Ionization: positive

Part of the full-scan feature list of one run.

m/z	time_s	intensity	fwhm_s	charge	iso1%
512.524	936	3.8e1	10	-	-
599.414	936	2.4e1	4	-	-
716.715	936	1.2e1	6	-	-
302.905	936	1.1e1	6	-	-
385.354	937	2.8e1	3	-	-
165.993	937	2.7e1	6	-	-
611.623	937	1.5e1	6	-	-
482.840	937	1.0e1	5	-	-
568.588	937	5.0e1	20	-	-
590.563	937	5.0e1	5	-	-
580.592	937	4.6e1	4	-	-
536.527	937	4.5e1	10	-	-
579.572	937	3.3e1	13	-	-
537.523	937	2.9e1	11	-	-
506.470	937	1.9e1	4	-	-
666.698	937	1.8e1	3	-	-
626.665	937	1.8e1	7	-	-
492.458	937	1.6e1	3	-	-
514.539	937	1.5e1	4	-	-
156.994	937	1.4e1	5	-	-
117.964	937	1.4e1	10	-	-
648.646	938	4.4e1	8	1	65
600.558	938	3.3e1	5	-	-
494.484	938	2.2e1	5	-	-
313.250	938	2.1e1	7	-	-
117.968	938	1.4e1	5	-	-
668.599	938	1.1e1	4	-	-
472.495	938	9.1e0	4	-	-
636.649	938	3.5e1	3	-	-
591.573	938	3.2e1	12	-	-
138.984	938	2.8e1	10	-	-
623.640	938	2.0e1	5	-	-
383.370	938	1.4e1	7	-	-
111.966	938	1.4e1	7	-	-
514.551	938	1.0e1	5	-	-
596.617	939	4.4e1	5	-	-
565.557	939	3.3e1	7	-	-
582.595	939	3.3e1	7	-	-
520.495	939	3.2e1	6	-	-
674.661	939	2.3e1	4	-	-
589.553	939	2.1e1	4	-	-
103.960	939	2.0e1	10	-	-
575.546	939	2.0e1	4	-	-
286.913	939	1.8e1	7	-	-
511.507	939	1.6e1	4	-	-
516.455	939	1.2e1	5	-	-
101.011	939	2.5e1	18	-	-
518.472	939	1.8e1	5	-	-
706.736	939	1.7e1	4	-	-
633.629	939	1.7e1	7	-	-
185.993	939	1.2e1	4	-	-
616.585	940	3.9e1	11	-	-
158.969	940	2.2e1	5	-	-
684.648	940	1.6e1	5	-	-
546.507	940	3.1e1	7	-	-
165.998	940	3.0e1	3	-	-
523.508	940	2.0e1	4	-	-
507.487	940	1.1e1	4	-	-
141.992	941	4.2e1	6	-	-
146.985	941	3.6e1	16	-	-
534.510	941	3.5e1	13	-	-
595.604	941	3.1e1	5	-	-
656.625	941	2.5e1	17	-	-
680.709	941	2.3e1	3	-	-
649.658	941	2.1e1	4	-	-
631.607	941	1.7e1	7	-	-
223.996	941	4.2e1	5	-	-
660.654	941	3.6e1	14	-	-
512.519	941	3.1e1	3	-	-
637.651	941	2.7e1	13	-	-
158.965	941	2.4e1	7	-	-
528.565	941	2.2e1	4	-	-
715.195	941	2.1e1	8	-	-
506.481	941	2.0e1	6	-	-
668.619	941	1.8e1	5	-	-
571.406	941	1.7e1	2	-	-
217.106	941	1.4e1	4	-	-
492.462	941	1.4e1	5	-	-
401.292	941	1.4e1	4	-	-
354.935	941	1.0e1	5	-	-
578.565	942	4.8e1	5	-	-
582.603	942	3.8e1	8	-	-
581.593	942	2.9e1	6	-	-
601.552	942	2.2e1	7	-	-
666.685	942	2.1e1	3	-	-
611.641	942	2.0e1	10	-	-
429.414	942	1.8e1	9	-	-
511.513	942	1.7e1	5	-	-
928.258	942	1.3e1	5	-	-
731.577	942	9.8e0	5	-	-
520.497	942	3.0e1	5	-	-
241.893	942	2.5e1	12	-	-
672.650	942	2.4e1	6	-	-
258.903	942	1.4e1	5	-	-
100.959	942	1.3e1	14	-	-
703.709	942	1.2e1	9	-	-
937.598	943	3.7e1	7	1	49
182.199	943	2.4e1	5	-	-
605.590	943	2.4e1	3	-	-
573.531	943	1.9e1	5	-	-
537.517	943	2.5e1	5	-	-
642.592	943	2.5e1	5	-	-
586.532	943	2.4e1	5	-	-
506.470	943	2.3e1	5	-	-
547.502	943	1.8e1	4	-	-
500.528	943	1.6e1	8	-	-
665.672	943	1.6e1	4	-	-
674.452	943	1.5e1	8	-	-
128.957	943	1.2e1	5	-	-
478.449	943	1.1e1	3	-	-
524.524	944	4.9e1	11	-	-
624.635	944	3.9e1	6	-	-
633.630	944	2.6e1	4	-	-
494.474	944	2.5e1	3	-	-
617.580	944	1.9e1	6	-	-
480.465	944	1.7e1	6	-	-
514.541	944	1.7e1	7	-	-
645.614	944	1.6e1	4	-	-
136.025	944	1.2e1	9	-	-
708.745	944	9.7e0	7	-	-
630.600	944	3.0e1	8	-	-
498.515	944	2.6e1	5	-	-
647.640	944	2.6e1	13	-	-
486.513	944	1.3e1	9	-	-
582.608	945	5.0e1	4	-	-
650.661	945	4.6e1	10	-	-
606.594	945	4.1e1	4	-	-
614.559	945	2.6e1	5	-	-
932.651	945	2.0e1	3	-	-
357.271	945	1.8e1	9	-	-
615.585	945	1.6e1	8	-	-
341.266	945	1.6e1	5	-	-
509.496	945	1.5e1	3	-	-
149.032	945	1.2e1	6	-	-
574.541	945	4.0e1	12	-	-
658.633	945	2.8e1	7	-	-
556.579	945	1.9e1	4	-	-
429.312	945	1.6e1	5	-	-
730.721	945	9.1e0	6	-	-
551.542	946	3.2e1	10	-	-
607.602	946	3.0e1	4	-	-
371.275	946	1.4e1	4	-	-
624.649	946	3.9e1	6	-	-
577.554	946	3.8e1	19	-	-
585.513	946	1.3e1	5	-	-
528.428	946	1.1e1	4	-	-
716.222	946	1.0e1	7	-	-
620.620	947	4.6e1	8	-	-
589.560	947	2.8e1	7	-	-
114.019	947	1.5e1	14	-	-
728.700	947	1.5e1	5	-	-
102.096	947	1.2e1	5	-	-
648.655	947	4.5e1	19	-	-
651.660	947	2.3e1	4	-	-
715.209	947	2.0e1	8	-	-
659.641	947	1.8e1	8	-	-
567.570	948	4.2e1	8	-	-
384.358	948	3.8e1	6	-	-
546.508	948	3.0e1	5	-	-
672.635	948	2.8e1	4	-	-
482.470	948	2.7e1	9	-	-
535.509	948	2.1e1	6	-	-
391.284	948	1.3e1	4	-	-
507.473	948	1.2e1	7	-	-
109.522	948	1.1e1	6	-	-
632.616	948	4.7e1	16	-	-
610.629	948	4.6e1	11	-	-
678.705	948	2.7e1	6	-	-
690.695	948	2.2e1	10	-	-
494.819	948	1.3e1	4	-	-
662.664	949	3.4e1	5	-	-
526.534	949	3.4e1	12	-	-
704.698	949	2.2e1	4	-	-
703.570	949	1.2e1	4	-	-
224.994	949	1.1e1	6	-	-
186.983	949	4.3e1	4	-	-
579.572	949	4.1e1	8	-	-
522.509	949	3.9e1	16	-	-
664.674	949	3.3e1	15	-	-
393.223	949	3.0e1	5	-	-
927.252	949	2.5e1	14	-	-
498.504	949	2.5e1	6	-	-
700.661	949	2.3e1	6	-	-
718.727	949	1.6e1	4	-	-
101.015	949	1.3e1	5	-	-
101.970	949	9.1e0	4	-	-
618.605	950	5.0e1	16	-	-
567.582	950	3.8e1	8	-	-
674.661	950	2.8e1	4	-	-
609.609	950	2.2e1	5	-	-
429.319	950	2.1e1	4	-	-
657.609	950	1.5e1	8	-	-
732.739	950	1.5e1	3	-	-
526.425	950	1.3e1	8	-	-
499.520	950	1.2e1	3	-	-
128.953	950	9.1e0	7	-	-
602.571	950	4.8e1	19	-	-
540.555	950	4.6e1	24	-	-
783.570	950	3.1e1	4	-	-
520.498	950	2.9e1	5	-	-
612.554	950	2.6e1	7	-	-
524.533	951	4.6e1	3	-	-
607.608	951	3.5e1	8	-	-
617.588	951	2.4e1	13	-	-
684.640	951	2.1e1	4	-	-
666.692	951	2.0e1	4	-	-
716.721	951	1.4e1	6	-	-
706.735	951	1.3e1	4	-	-
582.598	951	4.6e1	7	-	-
560.523	951	3.6e1	12	-	-
586.550	951	2.9e1	3	-	-
698.659	951	2.2e1	4	-	-
584.609	951	2.2e1	6	-	-
728.713	951	2.0e1	4	-	-
495.477	951	1.8e1	10	-	-
514.531	951	1.7e1	4	-	-
650.672	952	4.2e1	6	-	-
223.995	952	3.9e1	15	-	-
595.601	952	3.5e1	8	-	-
508.486	952	3.3e1	3	-	-
532.490	952	3.1e1	23	-	-
597.630	952	2.7e1	8	-	-
138.983	952	1.9e1	5	-	-
685.638	952	1.7e1	5	-	-
112.091	952	1.6e1	8	-	-
112.522	952	4.2e1	4	-	-
654.624	952	2.8e1	5	-	-
756.573	952	2.8e1	7	-	-
482.473	952	2.3e1	5	-	-
521.492	952	1.7e1	6	-	-
341.269	952	1.3e1	3	-	-
634.630	953	4.5e1	6	-	-
563.539	953	2.9e1	5	-	-
628.587	953	2.9e1	14	-	-
555.584	953	2.8e1	5	-	-
339.355	953	2.6e1	9	-	-
528.553	953	2.1e1	4	-	-
587.542	953	1.9e1	5	-	-
616.579	953	3.8e1	7	-	-
660.648	953	3.2e1	3	-	-
686.660	953	2.4e1	12	-	-
401.298	953	2.1e1	8	-	-
509.485	953	1.7e1	6	-	-
101.507	953	1.7e1	10	-	-
140.962	953	1.5e1	7	-	-
534.504	954	3.7e1	5	-	-
182.195	954	2.7e1	20	-	-
642.599	954	2.6e1	4	-	-
556.588	954	2.6e1	4	-	-
569.596	954	2.4e1	8	-	-
101.511	954	2.0e1	10	-	-
124.093	954	1.1e1	5	-	-
603.564	954	2.8e1	11	-	-
535.508	954	2.6e1	5	-	-
714.473	954	1.2e1	2	-	-
582.604	955	4.6e1	3	-	-
546.496	955	3.6e1	3	-	-
575.530	955	2.5e1	6	-	-
570.601	955	1.9e1	5	-	-
511.511	955	1.6e1	8	-	-
524.526	955	4.8e1	13	-	-
649.656	955	3.4e1	8	-	-
664.686	955	3.2e1	5	-	-
145.959	955	2.6e1	5	-	-
639.663	955	2.3e1	4	-	-
480.455	955	1.6e1	5	-	-
513.538	955	1.2e1	5	-	-
562.546	956	5.0e1	8	-	-
614.560	956	3.6e1	9	-	-
674.661	956	3.3e1	5	-	-
567.574	956	3.2e1	5	-	-
698.670	956	1.9e1	5	-	-
483.468	956	1.4e1	6	-	-
102.094	956	1.2e1	6	-	-
782.587	956	4.4e1	3	-	-
526.544	956	3.4e1	4	-	-
688.684	956	2.9e1	8	-	-
357.266	956	2.2e1	6	-	-
677.677	956	2.1e1	5	-	-
484.494	956	2.0e1	7	-	-
675.686	956	2.0e1	7	-	-
665.676	956	1.9e1	6	-	-
115.969	956	1.7e1	12	-	-
141.989	957	4.9e1	7	-	-
619.604	957	3.3e1	11	-	-
146.987	957	3.2e1	5	-	-
678.703	957	3.1e1	12	-	-
549.512	957	2.5e1	4	-	-
670.634	957	2.1e1	6	-	-
245.886	957	2.1e1	6	-	-
587.532	957	1.9e1	2	-	-
112.087	957	1.6e1	6	-	-
596.619	957	5.0e1	11	-	-
813.530	957	3.9e1	6	-	-
638.666	957	3.6e1	4	-	-
644.619	957	3.3e1	10	-	-
546.505	957	3.1e1	5	1	55
601.543	957	2.2e1	5	-	-
142.995	957	2.1e1	8	-	-
441.324	957	2.0e1	6	-	-
693.708	957	1.2e1	5	-	-
510.504	958	4.2e1	16	-	-
565.557	958	3.4e1	6	-	-
572.518	958	2.6e1	4	-	-
712.685	958	1.4e1	4	-	-
500.521	958	1.4e1	6	-	-
182.967	958	4.6e1	5	-	-
654.605	958	2.6e1	6	-	-
647.636	958	2.0e1	5	-	-
756.559	959	3.3e1	7	-	-
600.555	959	2.9e1	12	-	-
587.545	959	2.0e1	6	-	-
468.463	959	1.9e1	5	-	-
716.708	959	1.5e1	5	-	-
751.529	959	1.2e1	4	-	-
170.099	959	9.1e0	3	-	-
526.535	959	4.2e1	6	-	-
652.665	959	2.7e1	6	-	-
672.649	959	2.6e1	6	-	-
182.197	959	2.4e1	8	-	-
757.573	959	2.4e1	10	1	62
600.427	959	2.1e1	5	-	-
928.253	959	1.4e1	5	-	-
513.529	959	1.2e1	7	-	-
740.708	959	1.1e1	5	-	-
782.579	960	4.6e1	4	1	69
674.682	960	2.9e1	4	-	-
539.534	960	2.7e1	6	-	-
514.542	960	1.7e1	8	-	-
391.294	960	1.4e1	4	-	-
517.470	960	1.1e1	4	-	-
553.551	960	3.7e1	5	-	-
141.002	960	3.7e1	10	-	-
551.543	960	3.3e1	15	-	-
603.570	960	3.2e1	4	-	-
586.543	960	2.5e1	10	-	-
556.489	960	1.7e1	6	-	-
526.428	960	1.4e1	4	-	-
774.568	960	1.2e1	7	-	-
472.495	960	1.1e1	5	-	-
536.523	961	4.4e1	13	-	-
607.608	961	3.8e1	3	-	-
146.984	961	3.5e1	9	-	-
646.632	961	3.5e1	5	-	-
243.889	961	3.2e1	9	-	-
565.564	961	3.0e1	5	-	-
589.559	961	2.6e1	8	-	-
506.482	961	1.5e1	6	-	-
660.476	961	1.3e1	4	-	-
553.560	961	3.4e1	4	-	-
635.635	961	2.9e1	16	-	-
575.540	961	2.6e1	9	-	-
145.958	961	2.2e1	6	-	-
712.672	961	1.9e1	4	-	-
102.132	961	1.8e1	9	-	-
511.501	961	1.7e1	7	-	-
217.111	961	1.4e1	7	-	-
579.570	962	4.2e1	9	-	-
593.594	962	3.8e1	5	-	-
658.628	962	3.6e1	16	-	-
581.592	962	3.4e1	8	-	-
140.999	962	3.2e1	12	-	-
560.521	962	2.8e1	6	-	-
313.245	962	2.7e1	8	-	-
494.480	962	2.4e1	3	-	-
293.291	962	1.7e1	4	-	-
521.501	962	1.3e1	4	-	-
585.618	962	1.0e1	3	-	-
567.567	962	3.8e1	7	-	-
541.560	962	3.2e1	6	-	-
542.569	962	2.9e1	8	-	-
702.692	962	2.2e1	12	-	-
484.393	962	1.6e1	4	-	-
440.372	962	1.1e1	5	-	-
559.508	963	2.6e1	5	-	-
103.958	963	2.0e1	5	-	-
663.471	963	1.8e1	13	-	-
101.512	963	1.6e1	3	-	-
756.561	963	3.4e1	10	-	-
563.537	963	3.1e1	3	-	-
577.552	963	3.1e1	7	-	-
666.691	963	2.8e1	3	-	-
112.091	963	1.9e1	4	-	-
650.667	964	4.2e1	11	-	-
535.501	964	2.5e1	7	-	-
186.988	964	2.5e1	2	-	-
700.680	964	2.3e1	5	-	-
615.583	964	1.9e1	4	-	-
241.885	964	1.4e1	6	-	-
611.519	964	1.2e1	4	-	-
143.963	964	4.2e1	2	-	-
617.584	964	3.1e1	8	-	-
518.473	964	1.9e1	5	-	-
562.540	965	4.8e1	8	-	-
686.654	965	2.7e1	6	-	-
223.991	965	2.5e1	5	-	-
525.529	965	2.4e1	9	-	-
445.330	965	2.0e1	9	-	-
245.889	965	1.5e1	4	-	-
744.731	965	1.5e1	6	-	-
